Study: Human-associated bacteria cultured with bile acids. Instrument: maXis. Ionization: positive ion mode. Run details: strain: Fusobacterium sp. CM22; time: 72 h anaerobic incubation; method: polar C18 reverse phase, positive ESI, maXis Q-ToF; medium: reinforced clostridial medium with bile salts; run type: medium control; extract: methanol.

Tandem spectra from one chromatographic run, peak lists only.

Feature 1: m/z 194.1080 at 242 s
• 79.0362 → 8
• 80.0405 → 8
• 84.0227 → 9
• 93.0499 → 9
• 97.9714 → 8
• 98.0405 → 8
• 105.9375 → 8
• 107.0314 → 100
• 108.9613 → 8
• 109.9071 → 9
• 110.0824 → 9
• 135.0271 → 94
• 136.0376 → 7
• 136.0798 → 10
• 140.9300 → 7
• 150.0998 → 9
• 174.9708 → 11
• 194.1059 → 39

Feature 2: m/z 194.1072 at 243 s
• 84.9413 → 4
• 107.0326 → 30
• 108.0360 → 7
• 111.0473 → 7
• 116.9802 → 6
• 135.0276 → 100
• 136.0329 → 17
• 136.0867 → 7
• 144.9626 → 7
• 158.9902 → 6
• 164.0700 → 4
• 175.0622 → 6
• 178.0702 → 9
• 179.0345 → 11
• 192.0844 → 14

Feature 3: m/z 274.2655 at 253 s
• 76.9517 → 6
• 82.9292 → 8
• 99.9706 → 9
• 103.0777 → 6
• 106.0714 → 10
• 121.0062 → 5
• 141.0554 → 5
• 144.0216 → 5
• 158.9158 → 15
• 165.0057 → 6
• 179.0326 → 6
• 186.9305 → 5
• 189.0944 → 5
• 196.9522 → 5
• 223.1018 → 6
• 256.2523 → 13
• 272.1023 → 7
• 274.2651 → 100

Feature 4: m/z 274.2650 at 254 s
• 84.0697 → 1
• 84.9409 → 3
• 88.0561 → 21
• 89.0616 → 2
• 99.9684 → 1
• 102.0727 → 6
• 106.0683 → 12
• 107.0722 → 2
• 124.0729 → 1
• 197.1158 → 1
• 221.9408 → 1
• 230.2365 → 5
• 256.2560 → 21
• 257.2554 → 6
• 262.9805 → 1
• 269.8961 → 1
• 272.1763 → 1
• 274.2651 → 100

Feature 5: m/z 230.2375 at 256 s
• 84.0621 → 10
• 84.9375 → 9
• 85.0823 → 11
• 90.8834 → 7
• 115.0394 → 10
• 121.0128 → 9
• 138.9375 → 7
• 139.9875 → 9
• 152.9826 → 13
• 159.9587 → 5
• 168.0154 → 6
• 176.8935 → 7
• 181.0851 → 37
• 187.0170 → 10
• 188.1097 → 7
• 201.9382 → 13
• 212.2126 → 13
• 230.2347 → 100

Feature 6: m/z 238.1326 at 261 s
• 83.0322 → 6
• 109.0480 → 9
• 118.0558 → 7
• 127.9895 → 10
• 130.9171 → 6
• 131.0282 → 6
• 136.0953 → 30
• 136.9328 → 6
• 137.0814 → 7
• 165.0545 → 7
• 178.1090 → 100
• 179.1173 → 5
• 179.8899 → 5
• 180.1110 → 7
• 197.1215 → 6
• 209.0685 → 5
• 211.0312 → 7
• 213.9481 → 6

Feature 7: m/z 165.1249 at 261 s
• 84.9401 → 100
• 91.0353 → 17
• 97.9498 → 6
• 97.9742 → 8
• 99.0982 → 11
• 100.9713 → 9
• 103.0349 → 13
• 105.0299 → 11
• 110.0741 → 8
• 110.9936 → 7
• 117.0435 → 10
• 118.9118 → 6
• 120.0650 → 25
• 122.0798 → 9
• 123.0257 → 9
• 134.0425 → 8
• 139.1090 → 8
• 163.0719 → 8

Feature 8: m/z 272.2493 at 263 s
• 86.0408 → 39
• 86.0794 → 12
• 88.0557 → 78
• 100.0568 → 27
• 102.0746 → 37
• 102.9518 → 13
• 106.0696 → 46
• 158.9124 → 18
• 161.0444 → 12
• 198.2112 → 14
• 209.1773 → 14
• 212.2243 → 12
• 212.9514 → 16
• 230.2309 → 14
• 235.0561 → 12
• 242.0066 → 13
• 254.2373 → 86
• 256.2569 → 100

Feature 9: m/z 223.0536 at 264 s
• 93.0491 → 16
• 101.9297 → 33
• 130.8702 → 17
• 130.9877 → 15
• 134.0512 → 16
• 137.9484 → 11
• 152.9347 → 15
• 167.0457 → 27
• 176.9999 → 14
• 181.1100 → 14
• 190.9921 → 31
• 193.0872 → 14
• 195.9248 → 17
• 207.0173 → 100
• 208.0197 → 16
• 209.0055 → 49
• 210.0008 → 28
• 221.0602 → 17

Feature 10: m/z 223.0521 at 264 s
• 91.0355 → 10
• 129.0364 → 16
• 132.9976 → 14
• 154.9261 → 8
• 156.9784 → 17
• 158.9606 → 8
• 170.0226 → 7
• 178.9226 → 11
• 190.9832 → 12
• 191.9903 → 38
• 192.9873 → 12
• 205.0143 → 8
• 207.0198 → 100
• 208.0166 → 11
• 209.0002 → 51
• 210.0041 → 44

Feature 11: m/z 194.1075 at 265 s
• 79.0356 → 6
• 82.9160 → 5
• 105.0502 → 6
• 107.0317 → 78
• 108.0354 → 5
• 113.9239 → 4
• 118.8999 → 6
• 131.0725 → 5
• 135.0067 → 5
• 135.0282 → 100
• 136.0330 → 5
• 137.0338 → 13
• 160.0079 → 6

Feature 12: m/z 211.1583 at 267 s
• 84.9417 → 100
• 86.0778 → 36
• 88.8873 → 10
• 93.0476 → 9
• 97.9748 → 9
• 101.9332 → 11
• 114.0734 → 8
• 131.9122 → 10
• 135.0054 → 8
• 138.1108 → 17
• 141.9891 → 8
• 151.0236 → 16
• 158.9577 → 7
• 172.0742 → 8
• 176.9674 → 9
• 185.9602 → 12
• 195.8980 → 10
• 209.0730 → 9

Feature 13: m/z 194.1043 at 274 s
• 79.0377 → 11
• 81.0116 → 7
• 96.9883 → 5
• 98.0431 → 6
• 107.0319 → 43
• 108.0392 → 8
• 122.0066 → 6
• 130.9171 → 3
• 133.0468 → 5
• 135.0283 → 100
• 136.0321 → 10
• 141.1209 → 7
• 141.9589 → 6
• 148.0835 → 4
• 161.9059 → 4
• 194.1022 → 9

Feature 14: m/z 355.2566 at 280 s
• 83.0298 → 17
• 105.0501 → 28
• 107.0674 → 31
• 119.0690 → 50
• 133.0834 → 33
• 145.0869 → 19
• 147.1012 → 21
• 159.1011 → 39
• 161.1155 → 28
• 171.1013 → 23
• 185.1184 → 30
• 213.1516 → 29
• 239.1751 → 21
• 241.1910 → 18
• 254.1932 → 27
• 259.1632 → 21
• 261.1713 → 20
• 355.2562 → 100

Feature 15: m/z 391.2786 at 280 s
• 81.0506 → 16
• 95.0653 → 15
• 107.0691 → 11
• 119.0705 → 18
• 135.1038 → 18
• 137.0813 → 14
• 145.0843 → 11
• 159.0995 → 25
• 173.1240 → 11
• 175.9433 → 12
• 198.1268 → 14
• 213.1524 → 17
• 247.1596 → 30
• 255.1950 → 12
• 273.1804 → 17
• 295.2327 → 12
• 355.2556 → 100
• 356.2656 → 21

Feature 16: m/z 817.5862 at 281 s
• 213.1528 → 1
• 245.1439 → 2
• 319.2330 → 1
• 337.2457 → 5
• 338.2530 → 1
• 355.2570 → 100
• 356.2605 → 23
• 357.2627 → 3
• 373.2683 → 58
• 374.2719 → 15
• 375.2752 → 3
• 391.2795 → 3

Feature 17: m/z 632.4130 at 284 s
• 213.1512 → 2
• 245.1454 → 3
• 337.2463 → 3
• 355.2569 → 100
• 356.2614 → 25
• 357.2622 → 3
• 373.2680 → 25
• 374.2720 → 8
• 410.2559 → 3
• 428.2639 → 3
• 429.2308 → 3
• 431.2745 → 18
• 432.2746 → 5
• 447.2389 → 14
• 448.2444 → 4
• 465.2498 → 28
• 466.2531 → 6
• 483.2634 → 5

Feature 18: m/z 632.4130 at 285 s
• 245.1460 → 4
• 337.2471 → 5
• 355.2568 → 100
• 356.2603 → 27
• 357.2650 → 4
• 373.2687 → 18
• 374.2713 → 5
• 428.2617 → 4
• 429.2245 → 2
• 431.2719 → 19
• 432.2784 → 3
• 447.2373 → 15
• 448.2363 → 4
• 465.2498 → 24
• 466.2532 → 8
• 467.2574 → 2
• 483.2577 → 6
• 484.2740 → 2

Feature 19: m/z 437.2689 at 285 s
• 141.0784 → 8
• 146.9688 → 6
• 237.1659 → 5
• 259.1542 → 5
• 281.0832 → 6
• 355.2569 → 100
• 356.2627 → 36
• 357.2923 → 7
• 389.1456 → 5
• 407.1779 → 13
• 408.1725 → 12
• 409.1780 → 58
• 410.1848 → 9
• 425.1717 → 10
• 427.1909 → 21
• 429.7244 → 6
• 434.2850 → 20
• 435.2851 → 9

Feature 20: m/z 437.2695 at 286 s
• 161.1139 → 10
• 188.0513 → 7
• 259.1692 → 7
• 328.1778 → 7
• 349.0154 → 8
• 349.1167 → 10
• 355.2568 → 100
• 356.2603 → 33
• 373.2673 → 8
• 407.1585 → 8
• 409.1765 → 42
• 410.1779 → 13
• 411.1765 → 8
• 427.1885 → 22
• 428.1898 → 19
• 429.2040 → 9
• 434.2869 → 41
• 435.2795 → 12

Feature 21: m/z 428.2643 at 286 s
• 107.0677 → 2
• 147.1003 → 3
• 159.1044 → 2
• 199.1347 → 4
• 209.1188 → 2
• 213.1514 → 3
• 227.1693 → 3
• 245.1438 → 4
• 254.1913 → 2
• 261.1742 → 2
• 273.1732 → 2
• 337.2451 → 4
• 355.2574 → 100
• 356.2599 → 25
• 357.2626 → 3
• 373.2714 → 5
• 393.2040 → 3
• 411.2145 → 3

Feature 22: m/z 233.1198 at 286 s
• 95.0671 → 18
• 105.0516 → 18
• 107.0686 → 31
• 136.1008 → 10
• 151.0614 → 16
• 159.1073 → 14
• 170.0648 → 61
• 172.0630 → 18
• 176.0646 → 21
• 186.1258 → 11
• 189.0278 → 11
• 193.0863 → 12
• 197.0978 → 29
• 205.0898 → 14
• 206.1022 → 33
• 215.1067 → 18
• 224.1137 → 100
• 233.1203 → 47

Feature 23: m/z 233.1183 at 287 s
• 81.0513 → 12
• 91.0347 → 17
• 95.0675 → 11
• 105.0516 → 14
• 107.0684 → 11
• 119.0681 → 10
• 129.0540 → 12
• 161.0589 → 12
• 169.0557 → 13
• 170.0656 → 18
• 176.0673 → 18
• 177.0741 → 25
• 178.0655 → 10
• 206.1006 → 15
• 215.1115 → 20
• 219.0576 → 10
• 224.1140 → 100
• 233.1207 → 11

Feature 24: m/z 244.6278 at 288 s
• 81.0488 → 11
• 95.0668 → 14
• 105.0508 → 17
• 107.0674 → 22
• 169.0560 → 19
• 170.0637 → 42
• 178.0686 → 12
• 183.0711 → 23
• 191.0886 → 10
• 196.0835 → 16
• 197.0945 → 23
• 203.0914 → 11
• 206.1014 → 44
• 215.1089 → 45
• 224.1136 → 100
• 225.1145 → 11
• 233.1180 → 49
• 242.1248 → 17

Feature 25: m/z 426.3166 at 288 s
• 107.0674 → 5
• 147.1015 → 9
• 159.1006 → 4
• 173.1190 → 4
• 199.1331 → 6
• 213.1545 → 7
• 227.1311 → 5
• 227.1692 → 8
• 245.1414 → 5
• 259.1583 → 4
• 319.2331 → 4
• 337.2432 → 4
• 355.2573 → 100
• 356.2600 → 27
• 373.2647 → 5
• 393.2055 → 7
• 411.2148 → 14
• 412.2163 → 6

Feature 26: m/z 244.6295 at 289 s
• 81.0505 → 19
• 93.0511 → 9
• 105.0534 → 15
• 107.0683 → 18
• 119.0670 → 8
• 145.0863 → 9
• 170.0639 → 29
• 177.0719 → 12
• 178.0684 → 7
• 183.0720 → 12
• 184.0777 → 8
• 190.0794 → 8
• 196.0833 → 11
• 197.0922 → 10
• 206.1003 → 38
• 215.1065 → 31
• 224.1143 → 100
• 233.1195 → 29

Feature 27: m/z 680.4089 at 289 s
• 337.2362 → 6
• 355.2569 → 100
• 356.2587 → 33
• 373.2677 → 35
• 374.2722 → 8
• 375.2836 → 7
• 419.7622 → 8
• 428.2607 → 6
• 428.7657 → 6
• 437.7641 → 8
• 447.2284 → 5
• 465.2549 → 13
• 614.3969 → 5
• 614.9097 → 6
• 632.4122 → 12
• 632.9113 → 12
• 651.3975 → 5
• 651.8807 → 9

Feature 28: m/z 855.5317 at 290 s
• 230.1116 → 5
• 350.6602 → 4
• 355.2659 → 11
• 431.2696 → 24
• 432.2694 → 15
• 433.2746 → 5
• 447.2396 → 43
• 448.2459 → 13
• 453.2530 → 26
• 465.2500 → 68
• 466.2491 → 28
• 471.2712 → 9
• 483.2618 → 21
• 521.2390 → 5
• 624.4053 → 5
• 652.3741 → 5
• 663.3188 → 6
• 855.5313 → 100

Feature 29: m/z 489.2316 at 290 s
• 227.1215 → 12
• 319.2453 → 14
• 324.6830 → 10
• 337.2432 → 13
• 355.2570 → 12
• 411.2054 → 9
• 429.2229 → 28
• 430.2255 → 14
• 431.2719 → 71
• 432.2740 → 28
• 447.2321 → 39
• 448.2367 → 15
• 453.2536 → 22
• 454.2495 → 22
• 456.2459 → 15
• 465.2480 → 100
• 466.2477 → 13
• 483.2612 → 31

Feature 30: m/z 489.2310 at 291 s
• 80.9279 → 26
• 133.0826 → 13
• 185.1193 → 8
• 199.1361 → 9
• 213.1540 → 8
• 411.2012 → 7
• 429.2357 → 16
• 431.2746 → 44
• 432.2679 → 18
• 447.2371 → 75
• 447.7403 → 7
• 453.2579 → 41
• 454.2645 → 18
• 456.2530 → 7
• 465.2507 → 100
• 466.2540 → 11
• 471.2637 → 7
• 483.2483 → 17

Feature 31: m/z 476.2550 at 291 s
• 199.1368 → 7
• 209.1165 → 7
• 213.1526 → 9
• 337.2428 → 15
• 355.2559 → 100
• 356.2617 → 34
• 357.2641 → 10
• 404.0356 → 8
• 432.2754 → 31
• 433.3013 → 7
• 437.2329 → 21
• 438.2222 → 12
• 447.2450 → 41
• 448.2458 → 17
• 450.2791 → 10
• 456.2504 → 13
• 465.2483 → 92
• 466.2502 → 36

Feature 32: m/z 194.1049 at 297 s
• 98.9833 → 8
• 107.0313 → 65
• 108.0632 → 9
• 108.9376 → 5
• 109.9214 → 8
• 135.0282 → 100
• 136.0309 → 22
• 140.9349 → 5
• 141.9520 → 5

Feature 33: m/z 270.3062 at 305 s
• 81.0501 → 9
• 85.0805 → 7
• 94.9969 → 10
• 102.1112 → 7
• 119.0516 → 7
• 132.0361 → 8
• 140.9021 → 8
• 157.0822 → 7
• 176.9913 → 7
• 186.2094 → 62
• 187.1351 → 7
• 187.2142 → 10
• 212.0707 → 9
• 225.0311 → 10
• 239.0965 → 10
• 246.9326 → 10
• 262.0904 → 7
• 270.3061 → 100

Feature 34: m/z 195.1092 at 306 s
• 85.0537 → 7
• 105.0509 → 8
• 107.0313 → 58
• 108.0359 → 10
• 130.9176 → 6
• 135.0279 → 100
• 135.0721 → 5
• 140.9323 → 5
• 149.9699 → 6
• 150.0843 → 3
• 155.0598 → 5
• 168.0464 → 6
• 169.1240 → 7
• 195.1079 → 4

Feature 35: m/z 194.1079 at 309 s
• 83.9215 → 7
• 94.0449 → 7
• 102.9614 → 7
• 105.0519 → 13
• 107.0098 → 8
• 107.0304 → 63
• 113.9114 → 5
• 116.9112 → 6
• 117.9198 → 8
• 125.9805 → 7
• 131.9388 → 7
• 135.0275 → 100
• 135.0764 → 8
• 136.0301 → 11
• 154.1097 → 7
• 154.9355 → 11
• 179.9706 → 8
• 194.1061 → 10

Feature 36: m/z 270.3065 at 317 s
• 83.0666 → 1
• 85.0830 → 1
• 102.1109 → 3
• 114.0685 → 1
• 114.1100 → 1
• 135.0608 → 1
• 158.1772 → 1
• 182.0747 → 1
• 184.1894 → 2
• 185.2040 → 1
• 186.1142 → 1
• 186.2083 → 28
• 187.2103 → 4
• 233.9121 → 1
• 239.0225 → 1
• 256.2539 → 1
• 257.1482 → 1
• 270.3057 → 100

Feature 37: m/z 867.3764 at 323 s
• 84.0613 → 11
• 90.9568 → 5
• 129.0843 → 5
• 226.9406 → 12
• 280.9511 → 6
• 308.6816 → 6
• 408.8035 → 6
• 418.8637 → 5
• 437.1904 → 13
• 440.8848 → 6
• 453.1626 → 100
• 454.1665 → 32
• 455.1747 → 12
• 477.0544 → 5
• 534.8202 → 5
• 576.8562 → 6
• 617.8633 → 5
• 688.6320 → 6

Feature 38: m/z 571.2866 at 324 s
• 90.9574 → 9
• 119.0659 → 8
• 189.0002 → 10
• 211.9790 → 9
• 212.8750 → 12
• 220.9260 → 18
• 282.8578 → 17
• 316.8948 → 18
• 332.7977 → 8
• 342.8752 → 8
• 436.6673 → 9
• 437.1910 → 100
• 438.1843 → 32
• 439.2057 → 19
• 445.0507 → 9
• 480.2317 → 9
• 483.0533 → 11
• 556.9491 → 9

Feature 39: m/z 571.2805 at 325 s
• 236.9357 → 6
• 262.9136 → 10
• 276.9484 → 9
• 280.8991 → 6
• 294.8736 → 8
• 298.8338 → 7
• 316.9416 → 6
• 319.0312 → 8
• 319.9671 → 8
• 342.8464 → 7
• 366.8829 → 8
• 386.1180 → 6
• 409.0057 → 8
• 437.0087 → 8
• 437.1881 → 100
• 438.1942 → 36
• 438.8191 → 7
• 511.0466 → 9

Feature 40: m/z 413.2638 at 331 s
• 90.9566 → 6
• 91.0356 → 7
• 107.0658 → 12
• 111.0258 → 6
• 119.0682 → 100
• 120.0735 → 6
• 124.0643 → 7
• 135.0602 → 5
• 141.0065 → 6
• 166.9303 → 6
• 181.0708 → 6
• 218.0450 → 7
• 220.9237 → 6
• 247.9027 → 6
• 277.1033 → 5
• 316.9068 → 7
• 329.9586 → 7
• 413.2629 → 53

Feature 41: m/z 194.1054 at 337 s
• 106.0551 → 9
• 107.0311 → 85
• 107.9371 → 8
• 108.0363 → 10
• 111.9879 → 7
• 121.0109 → 7
• 122.0769 → 6
• 125.0518 → 7
• 128.9471 → 8
• 135.0274 → 100
• 136.0223 → 10
• 142.9155 → 10
• 144.0250 → 9
• 150.0218 → 11
• 150.0863 → 9
• 177.0871 → 12
• 178.0357 → 5
• 194.1052 → 21

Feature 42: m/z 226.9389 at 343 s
• 79.0372 → 18
• 81.0504 → 48
• 83.0670 → 16
• 84.9404 → 100
• 90.9576 → 22
• 91.0349 → 40
• 95.0664 → 54
• 98.9424 → 16
• 99.9515 → 12
• 101.9309 → 22
• 107.0654 → 13
• 114.0721 → 12
• 135.1042 → 13
• 144.9763 → 12
• 148.9436 → 18
• 158.9425 → 22
• 163.1269 → 13
• 181.0866 → 16

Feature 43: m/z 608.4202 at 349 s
• 161.1189 → 3
• 215.1682 → 3
• 221.1439 → 2
• 321.2482 → 3
• 339.2577 → 4
• 340.2661 → 2
• 357.2729 → 100
• 358.2762 → 23
• 359.2750 → 5
• 394.2565 → 3
• 394.7609 → 2
• 403.2637 → 6
• 431.2437 → 12
• 432.2446 → 3
• 449.2531 → 22
• 450.2563 → 7
• 467.2630 → 14
• 468.2728 → 3

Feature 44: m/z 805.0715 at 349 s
• 357.2723 → 3
• 415.2773 → 100
• 416.2806 → 22
• 417.2832 → 2
• 433.2881 → 16
• 434.2921 → 3
• 608.4191 → 3
• 608.9211 → 3

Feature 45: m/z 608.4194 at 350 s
• 109.0837 → 3
• 261.1730 → 4
• 275.1931 → 3
• 339.2647 → 5
• 357.2732 → 100
• 358.2780 → 29
• 359.2825 → 4
• 394.2530 → 3
• 403.2620 → 5
• 403.7675 → 4
• 412.2659 → 6
• 413.2344 → 3
• 431.2415 → 11
• 432.2457 → 4
• 449.2512 → 26
• 450.2558 → 11
• 467.2685 → 13
• 468.2784 → 3

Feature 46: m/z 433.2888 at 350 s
• 81.0488 → 8
• 149.1165 → 7
• 167.0929 → 8
• 195.1249 → 8
• 201.1497 → 8
• 215.1653 → 15
• 221.1410 → 10
• 229.1819 → 8
• 247.1588 → 10
• 261.1741 → 9
• 275.1899 → 9
• 357.2736 → 78
• 358.2758 → 34
• 395.2184 → 34
• 396.2219 → 8
• 413.2292 → 48
• 414.2379 → 11
• 431.2412 → 100

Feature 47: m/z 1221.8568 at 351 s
• 437.2596 → 73
• 438.2635 → 15
• 439.2700 → 2
• 455.2721 → 1
• 635.8742 → 2
• 757.5189 → 1
• 758.5127 → 1
• 793.5271 → 1
• 823.5527 → 4
• 824.5439 → 9
• 825.5471 → 13
• 826.5537 → 4
• 827.5342 → 3
• 828.5250 → 1
• 829.5593 → 100
• 830.5618 → 57
• 831.5649 → 13
• 832.5485 → 3

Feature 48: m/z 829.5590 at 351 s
• 123.9651 → 2
• 357.2702 → 2
• 415.2779 → 11
• 416.2784 → 3
• 433.2811 → 2
• 437.1913 → 36
• 437.2593 → 100
• 438.1950 → 8
• 438.2669 → 33
• 439.2059 → 2
• 439.2676 → 5
• 455.2766 → 3
• 741.4241 → 1
• 755.5348 → 2
• 757.5245 → 2
• 758.5192 → 1
• 825.5522 → 1
• 829.5563 → 10

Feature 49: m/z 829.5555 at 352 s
• 415.2732 → 13
• 416.2843 → 2
• 431.2486 → 2
• 437.1904 → 36
• 437.2596 → 100
• 438.1982 → 13
• 438.2638 → 27
• 439.2013 → 1
• 439.2627 → 5
• 441.2398 → 2
• 449.2561 → 1
• 455.2753 → 2
• 627.3816 → 1
• 627.8931 → 2
• 757.5228 → 3
• 825.5403 → 5
• 827.5415 → 2
• 829.5665 → 16

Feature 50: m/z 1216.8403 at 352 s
• 431.2584 → 4
• 437.2602 → 39
• 438.2626 → 9
• 449.2600 → 2
• 627.3914 → 2
• 823.5447 → 100
• 824.5457 → 63
• 825.5502 → 15
• 826.5552 → 3
• 827.5468 → 4
• 828.5374 → 1
• 828.5692 → 1
• 829.5601 → 54
• 830.5616 → 22
• 831.5610 → 2

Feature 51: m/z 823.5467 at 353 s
• 415.2760 → 11
• 416.2812 → 8
• 431.2547 → 32
• 432.2654 → 13
• 434.2807 → 6
• 435.2377 → 4
• 437.2580 → 33
• 438.2564 → 6
• 449.2562 → 13
• 467.2656 → 12
• 548.2512 → 5
• 601.4165 → 4
• 618.8868 → 12
• 627.3958 → 19
• 627.8984 → 16
• 628.8868 → 7
• 629.9055 → 5
• 823.5419 → 100

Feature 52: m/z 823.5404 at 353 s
• 253.0566 → 4
• 357.2717 → 3
• 415.2764 → 12
• 431.2539 → 24
• 432.2556 → 4
• 433.2541 → 3
• 434.2260 → 4
• 437.1866 → 5
• 437.2577 → 25
• 437.9213 → 4
• 449.2492 → 6
• 467.2654 → 11
• 609.8934 → 3
• 627.3988 → 11
• 627.8893 → 17
• 628.3917 → 6
• 636.4058 → 5
• 823.5406 → 100

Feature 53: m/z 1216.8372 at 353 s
• 431.2521 → 3
• 437.2586 → 25
• 438.2684 → 4
• 627.8920 → 2
• 823.5433 → 100
• 824.0544 → 1
• 824.5457 → 49
• 825.5491 → 15
• 826.5524 → 3
• 827.5406 → 2
• 829.5592 → 54
• 830.5637 → 23
• 831.5599 → 2

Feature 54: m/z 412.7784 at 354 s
• 119.0688 → 6
• 135.1005 → 12
• 145.0865 → 6
• 147.1022 → 5
• 149.1201 → 5
• 161.1203 → 7
• 175.1342 → 7
• 207.1263 → 8
• 215.1698 → 7
• 243.1971 → 8
• 247.1580 → 8
• 275.1872 → 7
• 289.2103 → 5
• 321.2552 → 7
• 339.2652 → 5
• 357.2721 → 100
• 358.2733 → 18
• 395.2205 → 5

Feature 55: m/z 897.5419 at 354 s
• 369.1959 → 8
• 414.1195 → 9
• 415.2546 → 6
• 422.2768 → 9
• 437.2660 → 25
• 449.2576 → 6
• 500.2422 → 12
• 502.1737 → 7
• 505.2411 → 16
• 635.7206 → 10
• 754.9517 → 7
• 773.4088 → 6
• 849.4441 → 6
• 849.4984 → 7
• 851.5369 → 100
• 852.5445 → 52
• 854.5538 → 7
• 858.4044 → 6

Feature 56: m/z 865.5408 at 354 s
• 80.9275 → 15
• 82.9233 → 10
• 298.0964 → 9
• 415.2735 → 20
• 437.2629 → 28
• 438.2590 → 8
• 449.2562 → 12
• 455.2708 → 7
• 459.2558 → 5
• 473.2403 → 100
• 474.2380 → 24
• 475.2296 → 35
• 475.7925 → 5
• 476.2487 → 12
• 557.3143 → 6
• 671.3641 → 6
• 825.5593 → 9
• 826.5594 → 7

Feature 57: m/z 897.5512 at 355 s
• 323.1551 → 7
• 357.2791 → 10
• 415.2813 → 26
• 433.2916 → 8
• 437.2651 → 15
• 505.2471 → 11
• 507.1619 → 8
• 510.1868 → 7
• 521.2255 → 9
• 573.2414 → 9
• 673.8685 → 9
• 848.3043 → 10
• 849.5421 → 10
• 851.5417 → 100
• 852.5432 → 40
• 853.5510 → 24
• 854.5682 → 8
• 861.5081 → 12

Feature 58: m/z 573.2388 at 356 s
• 109.0807 → 7
• 129.0870 → 8
• 161.0061 → 6
• 181.1105 → 5
• 336.2217 → 7
• 437.1752 → 7
• 437.2614 → 100
• 438.2648 → 32
• 449.2527 → 12
• 450.2498 → 8
• 467.2614 → 9
• 468.2743 → 6
• 489.1917 → 6
• 505.2399 → 7
• 505.2951 → 10
• 507.2493 → 7
• 527.1597 → 6
• 549.2300 → 6

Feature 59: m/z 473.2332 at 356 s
• 80.9287 → 38
• 201.1492 → 9
• 211.0203 → 7
• 249.1007 → 10
• 395.2208 → 13
• 397.6714 → 9
• 413.2274 → 12
• 415.2822 → 100
• 416.2699 → 18
• 431.2472 → 56
• 432.2493 → 10
• 433.2812 → 19
• 435.2442 → 7
• 437.2564 → 16
• 438.2650 → 30
• 449.2591 → 30
• 455.2664 → 12
• 467.2729 → 19

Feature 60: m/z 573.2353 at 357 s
• 122.0876 → 5
• 284.8380 → 5
• 298.8850 → 4
• 357.2749 → 6
• 361.2270 → 4
• 413.2109 → 6
• 416.2843 → 7
• 437.2596 → 100
• 438.2624 → 25
• 440.8972 → 3
• 441.9339 → 4
• 449.2492 → 7
• 455.2676 → 11
• 478.1523 → 4
• 488.2037 → 4
• 505.2436 → 12
• 506.2452 → 9
• 513.1340 → 4

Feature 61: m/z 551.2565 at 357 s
• 129.0920 → 7
• 140.0518 → 6
• 158.1298 → 5
• 158.9518 → 9
• 161.1156 → 5
• 208.0270 → 6
• 212.0867 → 5
• 392.7860 → 6
• 415.2670 → 7
• 431.2378 → 7
• 435.2411 → 7
• 437.2584 → 100
• 437.8330 → 6
• 438.2651 → 32
• 439.2670 → 12
• 455.2646 → 9
• 505.2464 → 30
• 509.1711 → 6

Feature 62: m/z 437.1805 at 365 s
• 101.9443 → 50
• 125.0102 → 71
• 128.9351 → 73
• 173.0788 → 55
• 174.9584 → 52
• 176.9138 → 52
• 208.9191 → 56
• 232.8974 → 100
• 249.1662 → 70
• 252.8957 → 64
• 287.1426 → 64
• 298.9212 → 62
• 299.8509 → 83
• 303.1146 → 79
• 322.1280 → 62
• 357.2674 → 64
• 366.9814 → 52
• 435.3091 → 77

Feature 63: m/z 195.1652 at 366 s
• 77.0184 → 16
• 98.0450 → 9
• 107.0315 → 61
• 114.0878 → 9
• 124.0912 → 6
• 135.0272 → 100
• 136.0332 → 8
• 137.0072 → 8
• 138.9361 → 5
• 139.0940 → 28
• 143.9577 → 9
• 154.0603 → 15
• 193.1171 → 11

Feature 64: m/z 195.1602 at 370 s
• 107.0311 → 65
• 108.0348 → 15
• 109.0367 → 5
• 113.9480 → 7
• 122.9352 → 6
• 132.9144 → 6
• 135.0276 → 100
• 138.9383 → 6
• 144.9103 → 3

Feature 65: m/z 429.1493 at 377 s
• 80.9263 → 10
• 90.9580 → 100
• 97.0839 → 10
• 127.0706 → 3
• 128.9362 → 4
• 158.9547 → 14
• 161.0065 → 6
• 161.0403 → 7
• 164.9112 → 7
• 184.8742 → 9
• 186.0860 → 5
• 226.9395 → 22
• 228.0905 → 8
• 237.0990 → 8
• 249.1655 → 4
• 282.8300 → 6
• 414.3006 → 6

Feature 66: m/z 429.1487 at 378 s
• 90.9574 → 100
• 107.0310 → 8
• 109.0820 → 10
• 135.0163 → 9
• 158.9480 → 34
• 177.0007 → 9
• 182.8995 → 10
• 224.8667 → 8
• 226.9432 → 34
• 279.1522 → 10
• 309.3067 → 7
• 319.0666 → 7

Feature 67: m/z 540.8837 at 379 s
• 90.9576 → 18
• 104.0874 → 10
• 128.9368 → 9
• 194.9206 → 8
• 200.9408 → 100
• 207.0864 → 14
• 216.9033 → 9
• 226.9397 → 24
• 238.9146 → 9
• 254.9818 → 10
• 310.9195 → 10
• 343.1225 → 12
• 358.1423 → 12
• 437.1507 → 11
• 472.9996 → 12
• 495.2242 → 8
• 503.3726 → 11
• 539.3157 → 9

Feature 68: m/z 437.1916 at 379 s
• 97.0807 → 6
• 98.0504 → 7
• 118.9565 → 10
• 142.9450 → 10
• 145.0856 → 7
• 160.9627 → 8
• 174.9526 → 4
• 184.8801 → 8
• 205.1462 → 5
• 236.8941 → 6
• 252.8646 → 7
• 305.0922 → 5
• 331.2446 → 6
• 349.1804 → 7
• 354.0736 → 7
• 367.1811 → 5
• 377.1828 → 11
• 437.1895 → 100

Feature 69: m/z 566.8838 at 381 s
• 90.9570 → 8
• 129.0407 → 5
• 158.9493 → 36
• 226.9409 → 100
• 227.9455 → 6
• 279.0829 → 11
• 298.8153 → 10
• 312.2993 → 12
• 336.9239 → 7
• 364.7852 → 5
• 377.2414 → 5
• 410.2031 → 4
• 453.2644 → 6
• 477.2431 → 10
• 494.4526 → 8
• 505.0522 → 7
• 536.4950 → 6

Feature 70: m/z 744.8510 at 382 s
• 137.0389 → 10
• 158.9505 → 25
• 159.9478 → 14
• 165.0473 → 13
• 174.9425 → 11
• 200.9405 → 100
• 203.0532 → 13
• 206.9140 → 12
• 208.0658 → 13
• 238.9284 → 14
• 275.0845 → 11
• 288.1374 → 11
• 336.1458 → 10
• 336.9199 → 39
• 383.2607 → 14
• 410.2204 → 12
• 473.0229 → 14
• 664.0496 → 11

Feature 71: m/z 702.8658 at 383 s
• 90.9565 → 28
• 158.9498 → 24
• 218.9922 → 8
• 226.8660 → 12
• 226.9393 → 100
• 241.0919 → 9
• 250.1604 → 8
• 264.9197 → 14
• 275.0952 → 9
• 283.0792 → 12
• 300.8892 → 10
• 310.9321 → 11
• 343.1729 → 9
• 378.9891 → 10
• 489.3229 → 9
• 498.9211 → 11
• 515.0549 → 11
• 640.8445 → 11

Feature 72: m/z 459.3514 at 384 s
• 90.9560 → 10
• 112.0584 → 9
• 179.1618 → 7
• 184.8721 → 15
• 190.9111 → 9
• 200.9464 → 6
• 223.0548 → 6
• 225.0267 → 8
• 252.8608 → 12
• 254.8820 → 8
• 394.2016 → 6
• 401.2273 → 7
• 413.0770 → 8
• 418.1763 → 10
• 422.2520 → 7
• 457.1663 → 11
• 457.4085 → 9
• 459.3498 → 100

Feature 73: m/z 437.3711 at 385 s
• 80.9290 → 43
• 81.0519 → 97
• 95.0678 → 64
• 147.1007 → 39
• 184.8757 → 100
• 186.9947 → 46
• 223.0201 → 55
• 247.1810 → 64
• 249.1835 → 57
• 265.2223 → 49
• 284.0263 → 55
• 287.2657 → 54
• 385.3104 → 67
• 386.3178 → 75
• 403.3259 → 84
• 404.3297 → 57
• 419.3615 → 62
• 435.2933 → 54

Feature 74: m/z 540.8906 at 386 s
• 82.0504 → 7
• 120.9706 → 7
• 128.9367 → 15
• 139.0586 → 7
• 157.0760 → 10
• 158.9529 → 8
• 200.9397 → 100
• 216.9100 → 7
• 223.1123 → 11
• 226.9435 → 9
• 236.9262 → 11
• 257.2630 → 11
• 264.9202 → 7
• 270.8727 → 9
• 285.2780 → 7
• 311.2857 → 12
• 397.3643 → 7
• 537.3264 → 8
